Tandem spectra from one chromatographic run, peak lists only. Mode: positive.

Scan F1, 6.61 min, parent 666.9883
81.0230 / 23
99.0794 / 32
115.1174 / 18
117.0868 / 61
173.1487 / 34
175.1360 / 31
214.1542 / 36
233.1731 / 40
244.1649 / 39
269.0681 / 18
273.1952 / 20
327.0775 / 20
339.2313 / 18
383.1123 / 20
384.1306 / 18
388.2770 / 19
425.3181 / 22
429.0827 / 21
495.2614 / 82
496.2744 / 33
497.2778 / 21
507.4345 / 21
508.4099 / 19
551.3210 / 32
552.3251 / 61
607.3815 / 66
608.3869 / 73
641.9500 / 18
654.4900 / 18
663.4540 / 52
663.5297 / 27
663.6233 / 23
664.4636 / 100
664.5464 / 17
665.4678 / 28
666.9937 / 43

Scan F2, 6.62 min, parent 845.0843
117.0890 / 4
118.0906 / 2
157.1000 / 3
174.9911 / 2
175.1276 / 2
175.1449 / 2
244.1677 / 6
254.9749 / 3
281.1864 / 2
302.7032 / 2
307.2556 / 2
355.0866 / 2
359.1749 / 3
360.7518 / 3
446.2523 / 2
476.3282 / 2
505.3381 / 3
563.3751 / 5
621.4244 / 4
665.0475 / 2
778.9890 / 3
795.5291 / 2
796.5469 / 4
806.5245 / 2
840.6669 / 5
841.5734 / 9
841.6481 / 6
841.9037 / 12
842.1003 / 14
842.2352 / 6
842.2683 / 6
842.6089 / 8
842.6829 / 6
843.0953 / 4
843.2460 / 2
845.0822 / 100

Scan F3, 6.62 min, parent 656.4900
81.0259 / 49
99.0769 / 6
101.0909 / 9
115.1077 / 54
117.0885 / 34
173.1531 / 58
174.1523 / 12
175.1315 / 9
185.1306 / 24
197.1218 / 7
214.1551 / 100
231.1922 / 21
232.1945 / 5
233.1735 / 12
243.1729 / 20
272.1980 / 23
272.7018 / 6
283.1853 / 4
292.2179 / 6
301.2162 / 13
301.7198 / 6
338.1045 / 5
339.1084 / 6
347.2860 / 5
365.3087 / 5
369.2585 / 5
371.2379 / 7
372.2442 / 6
427.3014 / 7
447.3023 / 5
485.3523 / 9
486.3452 / 5
543.4036 / 5
601.4423 / 7
654.5339 / 6
654.6348 / 6

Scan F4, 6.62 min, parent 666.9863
100.0789 / 20
101.0926 / 18
108.0829 / 15
115.0677 / 19
115.1067 / 25
117.0876 / 80
137.0901 / 16
157.1201 / 46
173.1539 / 40
175.1316 / 78
185.1344 / 23
204.1566 / 17
207.1259 / 16
214.1583 / 55
221.1373 / 14
231.1955 / 38
233.1711 / 52
243.1788 / 29
291.2151 / 25
301.2120 / 22
309.2424 / 16
339.2261 / 24
340.2433 / 15
365.1442 / 21
495.2645 / 51
496.2735 / 21
507.4160 / 38
551.3392 / 14
552.3321 / 53
607.3964 / 67
608.3832 / 24
609.3837 / 17
663.4567 / 100
664.4595 / 58
665.4563 / 39
666.9958 / 67

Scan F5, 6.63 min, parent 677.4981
99.0770 / 3
100.0806 / 3
117.0892 / 15
125.0914 / 3
157.1039 / 4
175.1337 / 14
186.9432 / 3
195.1531 / 3
213.0413 / 4
227.2023 / 3
244.1670 / 3
247.8320 / 3
255.2139 / 3
264.2726 / 3
265.0591 / 4
281.1245 / 3
291.2115 / 3
319.6791 / 3
337.1055 / 38
339.1082 / 3
339.2199 / 3
343.0579 / 4
350.2620 / 3
355.2852 / 3
365.1355 / 100
366.1425 / 16
439.2248 / 3
467.7896 / 3
471.3112 / 3
524.2892 / 3
536.3172 / 4
623.3752 / 4
661.4046 / 3
661.4332 / 3
675.4261 / 4
675.5096 / 5

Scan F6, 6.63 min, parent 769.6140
103.0714 / 8
108.0827 / 7
117.0858 / 20
133.0833 / 12
159.1368 / 11
175.1352 / 13
182.9732 / 7
190.0998 / 7
191.1013 / 8
198.0174 / 7
207.1462 / 9
213.0096 / 11
217.1844 / 10
221.1292 / 9
229.0018 / 8
231.0050 / 9
244.1768 / 13
245.1996 / 10
246.0160 / 7
262.1975 / 7
269.2488 / 8
299.2597 / 8
341.2308 / 7
377.1652 / 7
390.2542 / 7
418.2806 / 7
537.3746 / 9
543.3696 / 10
601.4754 / 9
765.5776 / 9
765.6909 / 11
766.5792 / 9
766.9648 / 9
767.0817 / 9
767.4056 / 7
767.6046 / 100

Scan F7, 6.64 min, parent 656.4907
81.0251 / 37
101.0904 / 13
115.1084 / 59
116.1103 / 6
117.0895 / 43
139.0703 / 6
159.1343 / 7
173.1514 / 100
174.1560 / 19
175.1318 / 21
185.1339 / 45
214.1547 / 89
215.1546 / 6
224.1642 / 7
231.1937 / 34
233.1726 / 15
243.1746 / 28
264.2726 / 6
272.2000 / 39
290.2498 / 8
301.2223 / 30
337.1131 / 16
338.1089 / 5
339.2928 / 8
347.2809 / 6
359.3260 / 6
369.2556 / 6
371.2453 / 13
429.2873 / 7
445.3110 / 12
487.3019 / 7
503.3623 / 8
544.3894 / 7
545.3649 / 6
654.4375 / 8
654.5992 / 11

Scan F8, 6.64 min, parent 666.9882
99.0743 / 17
115.1044 / 28
117.0878 / 21
175.1337 / 19
198.9885 / 18
233.1739 / 18
301.1930 / 17
309.2264 / 24
337.1062 / 25
339.2314 / 44
365.1394 / 29
383.1631 / 28
440.2072 / 17
495.2584 / 52
496.2715 / 20
497.2690 / 19
507.2883 / 18
507.4099 / 43
540.2821 / 21
551.3295 / 51
551.6526 / 17
552.3136 / 17
607.3962 / 41
608.3905 / 57
609.4016 / 30
646.6430 / 25
657.4825 / 19
663.4539 / 100
663.5140 / 19
663.5759 / 18
664.4595 / 45
664.5526 / 23
665.4798 / 52
666.9847 / 49

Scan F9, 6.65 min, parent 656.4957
81.0243 / 28
82.0316 / 18
101.0897 / 14
115.1087 / 40
117.0887 / 17
135.1040 / 9
173.1532 / 100
174.1515 / 12
175.1304 / 10
185.1345 / 47
214.1538 / 37
217.1023 / 9
231.1926 / 27
233.1760 / 12
243.1774 / 39
244.1668 / 17
272.1954 / 20
289.2451 / 16
307.2646 / 10
330.7434 / 10
337.1112 / 26
339.1092 / 12
387.2453 / 9
403.2332 / 9
423.3742 / 12
429.2816 / 22
445.3021 / 17
449.3571 / 12
487.3277 / 17
543.3747 / 15
545.3506 / 14
551.5964 / 10
617.4398 / 11
653.4413 / 13
653.5273 / 10
654.4005 / 12

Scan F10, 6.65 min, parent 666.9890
81.0294 / 15
87.0419 / 22
101.0923 / 23
115.1078 / 16
175.1359 / 41
185.1345 / 14
194.1536 / 17
214.1648 / 21
231.1883 / 16
233.1765 / 35
262.1954 / 25
309.2759 / 19
339.2339 / 22
391.3110 / 16
495.2694 / 26
496.2733 / 22
497.2728 / 20
507.4183 / 35
551.3239 / 34
552.3317 / 34
553.3434 / 21
601.4932 / 17
607.3875 / 58
608.3855 / 30
609.4031 / 17
642.1531 / 13
663.4548 / 100
664.4566 / 57
664.5867 / 16
665.3480 / 17
665.4221 / 25
665.4578 / 17
666.9831 / 56

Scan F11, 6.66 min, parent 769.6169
81.0631 / 5
87.0399 / 6
89.0567 / 5
93.0671 / 5
159.1352 / 10
175.1293 / 9
178.1222 / 5
194.9937 / 6
196.9768 / 5
206.1405 / 5
213.0032 / 11
217.1771 / 8
225.1763 / 5
233.1744 / 11
236.1614 / 5
253.1940 / 6
265.1900 / 5
327.2806 / 5
337.1726 / 6
349.2528 / 8
411.3638 / 6
517.3951 / 7
519.4127 / 5
664.4213 / 6
692.5787 / 5
765.4844 / 5
765.5895 / 6
765.6508 / 7
766.5066 / 9
766.5634 / 6
766.6627 / 8
766.7211 / 6
767.5931 / 54
767.7152 / 5
767.9063 / 5
769.6166 / 100

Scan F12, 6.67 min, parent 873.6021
89.0570 / 6
101.0932 / 15
103.0731 / 8
164.1552 / 7
175.1023 / 6
177.1187 / 10
197.0795 / 8
215.1427 / 7
217.1884 / 7
218.1048 / 7
221.1364 / 7
227.2061 / 9
273.1879 / 12
283.2741 / 6
301.1991 / 7
302.7052 / 7
343.1654 / 6
370.4288 / 9
371.7380 / 6
390.2560 / 6
502.2914 / 6
564.3808 / 9
680.4537 / 6
707.0861 / 6
717.1617 / 6
767.0286 / 6
812.5833 / 7
813.4158 / 6
870.1309 / 8
871.1547 / 9
871.2028 / 9
871.4777 / 6
871.5489 / 9
871.6357 / 23
872.0759 / 9
873.6066 / 100

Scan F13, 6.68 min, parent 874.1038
81.0666 / 5
101.0913 / 4
108.0805 / 5
109.0802 / 5
125.0792 / 4
133.0948 / 5
207.1302 / 4
215.1517 / 5
217.0997 / 6
231.0153 / 4
244.1654 / 8
277.1824 / 4
309.2771 / 6
329.2372 / 5
342.9152 / 7
347.1401 / 5
359.7412 / 5
380.0668 / 5
380.1778 / 4
387.2303 / 9
467.3210 / 5
521.2944 / 5
556.0464 / 5
563.3892 / 5
777.8302 / 5
786.5339 / 4
836.2233 / 6
842.6653 / 6
851.1473 / 4
867.1801 / 5
871.1246 / 15
871.6186 / 4
871.6838 / 5
872.1354 / 14
872.5912 / 45
874.1044 / 100

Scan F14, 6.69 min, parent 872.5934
103.0741 / 10
123.1113 / 9
186.1221 / 33
217.1805 / 8
244.1657 / 16
262.1974 / 8
273.1682 / 10
274.0363 / 8
287.1832 / 11
287.7052 / 9
331.2307 / 8
337.0999 / 16
339.1826 / 9
343.6728 / 9
345.1683 / 11
365.1352 / 11
385.1368 / 9
407.3156 / 8
408.2637 / 12
417.2447 / 8
563.3801 / 12
566.2555 / 9
642.4821 / 8
677.4488 / 12
716.2548 / 8
729.9967 / 9
737.5473 / 8
757.2032 / 8
812.9593 / 11
822.5515 / 12
853.5793 / 16
855.6530 / 11
868.5601 / 9
870.1276 / 15
871.0615 / 9
872.5930 / 100

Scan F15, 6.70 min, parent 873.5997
99.0800 / 2
101.0957 / 3
117.0861 / 4
133.0242 / 2
151.1078 / 3
176.1332 / 4
186.0422 / 2
186.1229 / 4
195.1368 / 2
214.1454 / 2
227.2085 / 3
264.1768 / 4
273.1871 / 3
293.1927 / 2
302.2059 / 2
303.2136 / 2
351.2336 / 2
356.9734 / 2
413.3894 / 2
418.2985 / 4
426.7915 / 2
447.2994 / 2
479.1401 / 2
485.3230 / 3
505.3407 / 3
563.3723 / 4
788.8704 / 2
795.5446 / 4
850.8781 / 3
862.6926 / 2
866.3400 / 2
869.5959 / 3
870.4565 / 2
871.1323 / 6
871.6519 / 8
873.6000 / 100

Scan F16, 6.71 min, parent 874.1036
87.0383 / 3
101.0921 / 2
115.0687 / 4
175.1363 / 5
186.1172 / 3
215.1336 / 2
217.1068 / 5
244.1644 / 4
294.2130 / 2
306.2059 / 2
335.7405 / 3
389.2538 / 2
390.2703 / 2
409.2690 / 2
418.3046 / 4
447.2920 / 2
447.3265 / 2
466.7952 / 2
505.3334 / 4
507.3309 / 3
621.4125 / 3
679.4617 / 3
695.6833 / 2
777.5348 / 3
841.2562 / 2
863.1046 / 3
866.3018 / 2
870.1274 / 3
870.6028 / 3
871.1216 / 6
871.5452 / 3
871.6146 / 9
872.1148 / 5
872.4986 / 2
872.6024 / 25
874.1002 / 100

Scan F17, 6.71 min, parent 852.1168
87.0392 / 9
99.0756 / 27
101.0918 / 18
108.0824 / 39
115.0745 / 14
117.0855 / 38
137.1061 / 24
146.1198 / 9
157.1169 / 10
159.0906 / 8
159.1078 / 7
166.1273 / 27
175.1317 / 100
195.1483 / 11
204.1521 / 61
233.1327 / 10
233.1760 / 98
243.1497 / 8
262.1984 / 46
291.2189 / 30
291.7184 / 31
298.0795 / 9
309.2271 / 10
320.2364 / 13
349.2612 / 17
356.0743 / 11
367.2646 / 9
369.2461 / 8
407.2972 / 9
425.3080 / 12
483.3474 / 14
484.3489 / 10
505.3242 / 9
541.3873 / 10
715.4969 / 7
850.0670 / 9

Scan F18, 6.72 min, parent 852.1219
83.0811 / 10
87.0380 / 14
99.0756 / 34
101.0936 / 31
108.0814 / 29
115.0711 / 29
117.0861 / 84
118.0905 / 37
137.1026 / 19
157.1190 / 33
158.1207 / 10
166.1267 / 26
175.1320 / 69
195.1458 / 34
204.1512 / 55
215.1684 / 23
224.1670 / 14
233.1752 / 100
234.1817 / 11
251.1785 / 13
262.1995 / 55
272.2083 / 10
291.2169 / 55
309.2253 / 13
320.7337 / 12
329.2433 / 14
349.2651 / 16
350.2619 / 18
355.0663 / 14
367.2751 / 16
425.3096 / 11
465.3410 / 14
481.3279 / 12
483.3523 / 27
495.3410 / 10
541.3881 / 15

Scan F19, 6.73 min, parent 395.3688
81.0685 / 12
82.0683 / 17
101.0864 / 8
103.0749 / 6
105.0680 / 9
111.1169 / 8
117.0670 / 8
125.1322 / 8
143.0161 / 7
147.1217 / 8
161.1299 / 6
175.1324 / 12
183.1020 / 8
191.1721 / 6
192.9910 / 6
199.1484 / 6
205.2034 / 9
211.1654 / 6
215.1768 / 7
229.1578 / 8
253.2137 / 6
269.1081 / 7
273.2543 / 7
278.1089 / 6
315.3048 / 6
316.0146 / 6
338.1054 / 9
339.3231 / 9
340.0998 / 6
348.2970 / 7
361.1335 / 7
373.9481 / 6
378.0771 / 8
378.3043 / 6
393.3666 / 6
395.3705 / 100

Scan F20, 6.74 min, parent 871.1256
117.0875 / 19
173.1038 / 14
186.1240 / 19
187.0006 / 14
215.1430 / 14
244.1662 / 45
274.6946 / 13
281.0975 / 16
286.8524 / 13
302.2199 / 14
331.2137 / 32
331.7320 / 17
368.1815 / 15
389.2220 / 19
389.2834 / 18
447.2955 / 30
479.3262 / 16
505.3426 / 15
553.3715 / 15
679.4719 / 39
737.4953 / 20
753.0267 / 15
818.2418 / 17
828.3360 / 13
831.3816 / 13
837.6128 / 17
854.5778 / 16
868.5738 / 15
868.6514 / 28
869.6171 / 19
871.1196 / 100

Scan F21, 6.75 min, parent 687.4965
87.0398 / 26
99.0760 / 21
101.0919 / 24
108.0825 / 54
115.0699 / 31
115.1091 / 27
117.0890 / 95
137.1051 / 26
157.1210 / 25
159.1325 / 16
166.1247 / 18
173.1136 / 10
173.1534 / 50
175.1313 / 100
185.1343 / 27
195.1482 / 17
204.1539 / 13
214.1550 / 56
215.1556 / 15
231.1947 / 11
233.1745 / 49
234.8324 / 10
243.1687 / 22
244.1641 / 19
253.8454 / 21
272.1969 / 15
291.2286 / 10
301.2168 / 9
366.1811 / 11
369.2618 / 11
389.2615 / 11
411.3583 / 11
621.4258 / 9
629.0425 / 11
685.4390 / 46
685.4983 / 10

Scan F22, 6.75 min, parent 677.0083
101.0988 / 12
102.0911 / 9
108.0830 / 10
115.0710 / 12
115.1079 / 39
117.0870 / 16
137.1084 / 9
145.1183 / 8
160.1407 / 6
173.1534 / 31
174.1594 / 13
175.1332 / 17
215.1663 / 6
217.1845 / 7
233.1700 / 15
234.1841 / 8
243.0989 / 6
254.1969 / 7
289.2349 / 7
290.2295 / 6
337.1043 / 71
338.1112 / 10
349.2643 / 8
350.2728 / 12
365.1377 / 100
366.1433 / 33
366.1812 / 12
371.2274 / 6
407.2987 / 8
411.8932 / 7
430.7725 / 7
433.3677 / 6
551.2803 / 6
601.1855 / 7
645.3276 / 6
674.3477 / 6

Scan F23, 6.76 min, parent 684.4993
81.0257 / 48
97.0602 / 16
99.0739 / 15
101.0939 / 13
108.0809 / 26
115.0265 / 11
115.0731 / 16
115.1057 / 10
117.0889 / 49
137.1044 / 15
157.1171 / 9
159.1419 / 13
166.1232 / 30
173.1519 / 20
175.1308 / 100
176.1321 / 9
185.1267 / 12
231.1931 / 18
233.1733 / 27
243.1720 / 19
281.2451 / 17
289.2395 / 13
291.2204 / 23
337.1075 / 16
365.1381 / 10
366.1507 / 11
367.2657 / 16
387.2671 / 12
407.2962 / 10
425.3328 / 21
483.3539 / 19
672.9720 / 11
681.1127 / 9
681.4845 / 11
681.5522 / 9
682.5759 / 14

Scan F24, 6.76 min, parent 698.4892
115.0714 / 5
166.1224 / 9
173.1518 / 4
177.9813 / 4
186.1231 / 10
206.1356 / 4
214.1574 / 4
233.1786 / 4
247.8319 / 11
267.1798 / 8
271.1057 / 5
273.1711 / 5
286.8811 / 5
298.1129 / 4
380.2472 / 7
409.2645 / 5
409.7660 / 9
438.2846 / 12
439.0419 / 4
467.3118 / 5
496.3347 / 12
496.3769 / 5
496.8328 / 5
503.3130 / 4
554.3795 / 5
555.8705 / 5
563.3787 / 5
661.4636 / 4
694.9801 / 11
695.4840 / 9
695.5415 / 10
696.0119 / 11
696.4598 / 5
696.5056 / 7
696.5829 / 5
698.4860 / 100

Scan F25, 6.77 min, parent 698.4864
99.0793 / 5
117.0873 / 4
137.1066 / 4
157.0971 / 4
157.1217 / 6
175.0626 / 3
214.1528 / 4
229.1488 / 2
233.1773 / 4
244.1700 / 4
247.8304 / 8
266.1972 / 2
276.2144 / 2
283.2708 / 4
302.7105 / 3
305.8738 / 4
337.1089 / 3
380.7494 / 2
381.1909 / 3
389.2504 / 4
409.2645 / 2
429.3137 / 3
438.2899 / 6
438.7900 / 2
467.3127 / 9
467.8139 / 2
496.3415 / 5
506.3208 / 2
583.3890 / 3
687.5091 / 5
691.5593 / 2
695.5043 / 4
695.5588 / 3
696.0082 / 12
696.4987 / 9
698.4890 / 100

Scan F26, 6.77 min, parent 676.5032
87.0754 / 4
99.0774 / 5
115.1084 / 30
117.0896 / 54
118.0918 / 5
123.0761 / 4
133.0854 / 4
157.1071 / 8
166.1269 / 4
173.1507 / 23
174.1505 / 4
175.1297 / 18
187.1333 / 5
219.2052 / 4
233.1754 / 10
235.1567 / 4
305.1097 / 4
308.2513 / 4
329.0299 / 4
333.2469 / 4
337.1035 / 49
341.2124 / 4
349.2057 / 5
365.1379 / 100
365.8182 / 4
366.1430 / 17
388.2386 / 4
395.3722 / 5
485.3132 / 4
554.6148 / 4
607.3903 / 4
617.1815 / 4
672.9827 / 15
673.9905 / 10
674.4847 / 5
674.5419 / 5

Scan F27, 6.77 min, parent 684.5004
82.0696 / 8
101.0926 / 16
108.0841 / 24
115.0724 / 16
115.1102 / 24
117.0878 / 100
118.0894 / 8
137.1025 / 24
157.1205 / 11
159.1373 / 10
166.1240 / 13
173.1503 / 54
175.1321 / 63
185.1346 / 27
195.1454 / 15
214.1534 / 31
231.1914 / 15
233.1768 / 40
234.1810 / 8
243.1750 / 15
281.2441 / 10
283.2234 / 10
291.2151 / 14
309.2305 / 11
350.2667 / 12
365.1349 / 12
367.1397 / 9
371.2473 / 9
403.2556 / 11
407.2982 / 10
425.3106 / 10
485.3429 / 12
543.3877 / 8
657.4855 / 8
681.5555 / 34
682.5642 / 12

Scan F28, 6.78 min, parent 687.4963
81.0253 / 13
87.0404 / 7
99.0760 / 30
101.0920 / 17
108.0823 / 36
115.0712 / 32
115.1088 / 38
117.0874 / 100
137.1050 / 42
157.1219 / 30
166.1247 / 20
173.1511 / 56
175.1309 / 91
176.1331 / 10
185.1335 / 57
186.1264 / 7
195.1474 / 23
195.8012 / 8
204.1517 / 13
214.1556 / 49
224.1693 / 9
231.1951 / 15
233.1763 / 32
243.1754 / 34
262.1982 / 8
272.1995 / 39
273.1940 / 10
289.2409 / 11
291.2173 / 14
301.2188 / 11
330.2430 / 7
425.3071 / 8
429.2851 / 11
541.3912 / 8
683.5663 / 11
685.4352 / 23

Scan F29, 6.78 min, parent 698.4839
81.0657 / 2
99.0766 / 3
115.0735 / 2
117.0859 / 3
185.1309 / 3
231.1959 / 2
233.1753 / 2
247.8278 / 2
248.1677 / 2
267.1795 / 4
272.2007 / 2
302.2072 / 3
322.7077 / 2
330.2380 / 2
337.1029 / 2
363.9335 / 2
389.2451 / 2
409.2602 / 3
409.7696 / 2
429.3058 / 3
447.2964 / 4
448.2943 / 2
467.3184 / 8
543.3875 / 2
612.4233 / 2
619.4286 / 2
621.4204 / 2
631.4220 / 2
659.4957 / 2
690.9661 / 2
694.6071 / 3
695.0007 / 2
695.4812 / 2
695.9993 / 5
696.5076 / 7
698.4852 / 100

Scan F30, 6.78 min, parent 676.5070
99.0803 / 7
103.0691 / 5
115.1089 / 61
117.0888 / 97
133.1004 / 8
135.1021 / 6
137.1052 / 9
145.0940 / 8
149.0658 / 5
166.1263 / 6
169.1931 / 5
173.1526 / 34
175.1295 / 48
176.1367 / 10
189.1135 / 5
220.2150 / 5
231.1997 / 6
233.0922 / 5
233.1737 / 25
239.1515 / 8
263.0993 / 9
267.1755 / 5
291.2173 / 13
291.7192 / 5
309.2318 / 7
337.1062 / 47
338.0862 / 7
338.1102 / 8
349.2500 / 15
365.1346 / 100
366.1428 / 20
407.2996 / 9
591.0706 / 7
654.6336 / 5
672.9808 / 13
673.5134 / 7

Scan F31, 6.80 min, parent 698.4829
101.0936 / 2
115.0787 / 2
115.1092 / 4
117.0860 / 4
173.1524 / 6
175.1305 / 4
185.1349 / 2
193.7892 / 2
214.1520 / 3
215.1420 / 2
234.1770 / 2
243.1731 / 2
248.1611 / 2
267.1790 / 4
267.8510 / 3
272.1998 / 2
273.1883 / 3
301.2186 / 3
305.8674 / 3
380.2530 / 2
389.2579 / 2
400.2626 / 2
409.2659 / 2
438.2833 / 3
447.2950 / 3
467.2988 / 3
467.8137 / 4
468.3249 / 2
505.3343 / 2
687.4883 / 3
688.0002 / 2
694.5737 / 2
695.0039 / 3
696.0104 / 10
696.5123 / 8
698.4882 / 100

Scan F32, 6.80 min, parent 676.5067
101.0889 / 4
115.0773 / 7
115.1066 / 21
117.0882 / 48
133.0852 / 5
157.1232 / 6
159.1348 / 4
173.1528 / 41
174.1512 / 4
175.1332 / 26
177.1514 / 4
191.1428 / 3
193.7756 / 5
203.1423 / 5
215.1415 / 3
217.1052 / 3
231.1997 / 5
232.1595 / 4
233.1746 / 13
247.8312 / 3
282.2505 / 4
291.2190 / 11
292.2246 / 4
310.1872 / 4
334.3041 / 4
337.1077 / 36
337.1696 / 4
338.1029 / 3
357.1902 / 4
365.1354 / 100
366.1367 / 8
460.4203 / 3
603.4074 / 3
632.6127 / 5
673.4924 / 7
673.9839 / 4

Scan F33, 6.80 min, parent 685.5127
81.0263 / 22
87.0410 / 16
99.0785 / 7
101.0905 / 20
108.0822 / 48
115.0732 / 22
115.1084 / 47
117.0872 / 100
137.1070 / 7
157.1200 / 17
166.1245 / 15
169.1220 / 8
173.1511 / 54
175.1330 / 61
185.1317 / 27
195.1475 / 9
213.1112 / 8
214.1572 / 55
224.1704 / 15
231.1936 / 11
233.1774 / 59
243.1773 / 46
272.1914 / 11
281.2490 / 8
291.2165 / 11
301.7169 / 13
349.2480 / 7
408.3035 / 8
425.3103 / 11
429.2874 / 14
430.3003 / 8
447.2903 / 6
483.3682 / 13
562.3956 / 8
619.4482 / 12
682.5693 / 7

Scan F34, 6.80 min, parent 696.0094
108.0834 / 44
115.0745 / 33
115.1049 / 31
117.0863 / 65
155.0901 / 26
173.1529 / 44
186.1217 / 62
189.1700 / 28
195.1511 / 42
215.1522 / 46
227.2014 / 49
235.1573 / 48
255.1556 / 33
267.1749 / 37
291.2282 / 31
322.7094 / 38
351.7264 / 37
389.2515 / 60
409.2103 / 27
438.7851 / 37
445.2735 / 28
447.2967 / 35
485.3362 / 32
495.3102 / 31
525.3648 / 28
554.3658 / 37
574.3996 / 35
574.8663 / 34
603.4128 / 28
680.8698 / 31
693.5956 / 50
694.4922 / 49
696.0132 / 100

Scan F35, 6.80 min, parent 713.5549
87.0359 / 9
90.0579 / 6
115.1097 / 10
117.0857 / 13
123.0759 / 7
131.0668 / 7
173.1196 / 9
174.1563 / 9
175.1347 / 5
184.1255 / 6
186.1284 / 8
189.9985 / 5
195.1453 / 8
215.1480 / 8
228.2007 / 5
239.1453 / 8
243.1704 / 7
255.0143 / 6
262.2515 / 5
272.1796 / 6
280.2713 / 5
349.2478 / 8
365.1354 / 7
370.1420 / 7
376.2826 / 7
430.2631 / 11
505.3358 / 6
688.0316 / 8
692.9427 / 5
702.3936 / 6
709.4965 / 7
710.5011 / 20
710.8082 / 5
711.4352 / 6
711.5637 / 7
713.5523 / 100

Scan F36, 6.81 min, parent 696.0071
81.0252 / 26
100.0813 / 21
108.0846 / 21
117.0878 / 54
137.1038 / 24
157.0986 / 23
157.1178 / 24
173.1544 / 26
195.1484 / 25
215.1538 / 32
228.2011 / 23
233.1763 / 43
236.1676 / 19
244.1667 / 25
267.1790 / 54
273.1887 / 44
291.2377 / 19
313.7022 / 22
361.2534 / 21
380.2458 / 20
389.2567 / 20
409.7888 / 21
438.2901 / 50
448.2903 / 28
467.3117 / 28
467.8025 / 20
496.3306 / 35
496.8402 / 29
505.3367 / 22
525.3507 / 24
680.4808 / 28
688.4717 / 19
693.5665 / 85
693.6015 / 50
694.4969 / 92
696.0034 / 100

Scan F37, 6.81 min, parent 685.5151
79.0614 / 16
81.0279 / 35
83.0799 / 10
99.0755 / 31
101.0947 / 30
102.0942 / 11
108.0824 / 71
115.0731 / 23
115.1085 / 88
117.0888 / 64
133.0837 / 13
137.1051 / 29
157.1257 / 31
173.1516 / 73
175.1314 / 72
185.1334 / 65
195.1470 / 15
204.1591 / 14
214.1559 / 100
231.1963 / 49
233.1731 / 65
234.1768 / 14
243.1765 / 66
272.1931 / 19
291.2186 / 16
314.1945 / 12
347.2919 / 11
369.2666 / 11
387.2796 / 16
388.2810 / 14
483.3612 / 13
487.3163 / 18
544.3752 / 14
659.4645 / 11
682.5636 / 15
682.5906 / 20

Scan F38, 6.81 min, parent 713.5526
89.0568 / 5
108.0809 / 7
115.1062 / 4
117.0919 / 12
121.0984 / 4
133.0806 / 6
138.1112 / 4
168.0963 / 5
173.1525 / 9
175.1329 / 11
215.1464 / 9
217.1857 / 5
233.1710 / 8
243.1800 / 5
261.1071 / 4
269.2495 / 7
272.2036 / 4
293.7065 / 4
297.2025 / 6
327.2366 / 4
341.1115 / 4
341.3856 / 4
367.2656 / 4
407.3473 / 5
409.0597 / 6
457.8293 / 5
482.3641 / 6
572.4447 / 5
621.4062 / 6
679.4631 / 6
710.5049 / 7
710.6030 / 5
711.0023 / 8
711.4430 / 5
711.5712 / 9
713.5546 / 100

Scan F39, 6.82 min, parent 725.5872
117.0902 / 6
204.1542 / 3
209.0057 / 4
233.1304 / 5
244.1588 / 5
249.0663 / 4
251.1144 / 3
269.2470 / 4
323.7496 / 4
354.1662 / 4
368.1401 / 5
383.1374 / 3
466.4571 / 4
495.2642 / 7
496.2780 / 8
497.2599 / 4
505.3607 / 4
526.5622 / 5
540.3349 / 4
551.3359 / 11
607.3873 / 15
608.4038 / 10
609.4150 / 5
648.5374 / 3
663.4572 / 38
664.3519 / 7
664.4558 / 20
665.4530 / 6
685.4316 / 16
686.4308 / 4
698.4919 / 6
706.1757 / 5
722.5635 / 8
723.4512 / 4
723.5749 / 13
725.5832 / 100

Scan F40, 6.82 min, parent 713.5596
81.0251 / 9
99.0753 / 6
115.0701 / 8
117.0914 / 17
137.1011 / 8
157.1221 / 6
163.0683 / 5
173.0966 / 7
173.1496 / 9
175.1343 / 15
186.1308 / 4
215.1427 / 7
243.1693 / 4
255.1569 / 4
305.8654 / 5
311.3124 / 4
318.2277 / 4
349.2609 / 4
357.0990 / 4
367.1401 / 6
371.1789 / 4
380.2000 / 5
390.2630 / 5
465.3396 / 6
563.3837 / 7
626.3451 / 4
646.1054 / 4
695.4317 / 5
704.4724 / 4
710.1324 / 5
710.5849 / 6
710.7893 / 7
711.5331 / 4
711.6097 / 5
711.8163 / 8
713.5529 / 100

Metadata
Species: Homo sapiens
Instrument: maXis
Study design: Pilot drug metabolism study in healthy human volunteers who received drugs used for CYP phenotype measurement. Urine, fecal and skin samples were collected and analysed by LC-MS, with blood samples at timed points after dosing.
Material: skin
Clinical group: healthy
Data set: DrugMetabolism
Keywords: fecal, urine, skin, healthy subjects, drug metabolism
